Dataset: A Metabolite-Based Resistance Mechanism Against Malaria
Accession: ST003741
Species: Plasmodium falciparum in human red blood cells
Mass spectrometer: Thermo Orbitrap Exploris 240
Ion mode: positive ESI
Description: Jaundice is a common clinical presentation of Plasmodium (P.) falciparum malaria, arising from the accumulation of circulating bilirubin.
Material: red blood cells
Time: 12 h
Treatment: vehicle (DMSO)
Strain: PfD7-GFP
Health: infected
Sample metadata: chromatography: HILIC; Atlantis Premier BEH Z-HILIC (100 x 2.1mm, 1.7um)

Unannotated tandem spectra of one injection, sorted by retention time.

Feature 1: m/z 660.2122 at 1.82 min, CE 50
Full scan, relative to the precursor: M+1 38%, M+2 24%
mz,intensity
117.036,10
174.103,10
459.489,10
497.143,29
498.150,36
499.121,10
557.164,69
616.177,100

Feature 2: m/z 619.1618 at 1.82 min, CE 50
mz,intensity
484.124,11
485.124,9
486.131,14
498.145,24
499.151,52
500.152,71
501.155,89
558.164,14
559.168,16
560.170,100

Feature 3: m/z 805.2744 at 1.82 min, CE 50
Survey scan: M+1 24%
mz,intensity
167.876,15
291.758,17
358.004,14
404.807,15
405.786,14
497.144,24
498.151,51
557.163,60
616.178,100
617.156,15

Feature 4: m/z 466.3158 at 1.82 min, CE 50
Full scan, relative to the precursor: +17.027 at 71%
mz,intensity
62.401,69
81.060,76
81.986,88
83.172,75
99.507,100
109.038,78
263.542,75

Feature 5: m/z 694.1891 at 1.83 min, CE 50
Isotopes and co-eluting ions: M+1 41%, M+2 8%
mz,intensity
468.103,4
481.109,3
482.114,6
483.126,13
497.142,43
498.055,2
498.150,63
557.163,84
557.277,2
616.176,100

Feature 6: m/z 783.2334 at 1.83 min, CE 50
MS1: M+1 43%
mz,intensity
468.101,3
482.121,4
483.127,13
484.134,1
496.136,1
497.142,35
498.150,59
557.163,72
616.176,100
657.198,2

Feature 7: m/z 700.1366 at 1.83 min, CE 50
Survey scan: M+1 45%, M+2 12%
mz,intensity
449.481,100
498.151,76
537.118,74
610.140,80

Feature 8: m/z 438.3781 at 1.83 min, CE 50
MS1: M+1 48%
mz,intensity
62.005,71
69.084,71
73.049,68
89.060,100

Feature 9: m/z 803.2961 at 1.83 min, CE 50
mz,intensity
313.751,28
483.131,38
497.146,55
498.150,40
557.161,87
616.176,100

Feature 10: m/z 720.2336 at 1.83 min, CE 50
mz,intensity
179.859,16
498.150,37
557.164,57
616.177,100

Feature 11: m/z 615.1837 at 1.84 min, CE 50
mz,intensity
481.127,8
482.132,10
495.144,6
496.150,38
497.156,56
498.151,10
555.165,4
556.170,58
557.164,9
615.184,100

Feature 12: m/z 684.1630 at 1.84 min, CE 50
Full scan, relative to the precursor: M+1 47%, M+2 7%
mz,intensity
498.147,21
499.160,7
521.140,100
562.172,7
579.148,11
593.166,7
594.168,64
612.178,16
638.156,12
656.170,20
